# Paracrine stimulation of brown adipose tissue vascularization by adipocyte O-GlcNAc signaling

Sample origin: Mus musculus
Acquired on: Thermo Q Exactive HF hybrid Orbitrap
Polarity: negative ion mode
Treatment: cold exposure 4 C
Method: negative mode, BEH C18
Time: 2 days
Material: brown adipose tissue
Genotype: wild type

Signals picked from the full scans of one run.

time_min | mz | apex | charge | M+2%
4.33 | 161.0457 | 9.5e4 | - | -
4.33 | 126.9051 | 5.1e4 | - | -
4.33 | 250.1083 | 1.4e5 | 1 | -
4.33 | 129.9759 | 9.4e4 | - | -
4.33 | 101.0244 | 9.2e4 | - | -
4.33 | 259.1383 | 5.5e4 | - | -
4.33 | 294.1505 | 3.8e4 | 1 | -
4.33 | 326.2084 | 2.3e4 | 1 | -
4.33 | 188.9516 | 1.5e4 | - | -
4.34 | 191.9463 | 6.5e4 | - | -
4.34 | 88.0404 | 3.4e4 | - | -
4.35 | 243.1711 | 3.2e4 | 1 | -
4.36 | 129.9758 | 9.5e4 | - | -
4.36 | 413.1152 | 1.7e4 | - | -
4.37 | 101.0244 | 8.6e4 | - | -
4.37 | 119.9470 | 8.6e4 | - | -
4.37 | 99.9258 | 3.1e4 | - | -
4.37 | 289.1191 | 2.1e4 | - | -
4.37 | 145.0507 | 1.7e4 | - | -
4.38 | 102.9568 | 4.3e4 | - | -
4.39 | 129.9758 | 1.0e5 | - | -
4.40 | 236.0960 | 1.9e4 | - | -
4.41 | 633.2051 | 6.5e4 | 1 | -
4.41 | 102.9568 | 4.1e4 | - | -
4.41 | 182.9886 | 2.2e4 | - | -
4.42 | 99.0087 | 1.4e4 | - | -
4.42 | 103.0401 | 6.3e4 | - | -
4.43 | 112.9857 | 2.1e5 | - | -
4.43 | 204.0665 | 4.9e4 | 1 | -
4.44 | 75.0087 | 8.8e4 | - | -
4.45 | 285.0799 | 1.0e5 | 1 | 4
4.45 | 161.0457 | 9.6e4 | - | -
4.45 | 343.1332 | 1.7e4 | - | -
4.45 | 307.0620 | 1.6e4 | - | -
4.46 | 101.0244 | 9.3e4 | - | -
4.46 | 135.0453 | 3.2e4 | - | -
4.47 | 438.1266 | 2.7e5 | 1 | 2
4.47 | 421.1364 | 2.2e5 | 1 | 2
4.47 | 411.1076 | 1.9e5 | 1 | 32
4.47 | 375.1309 | 1.7e5 | 1 | -
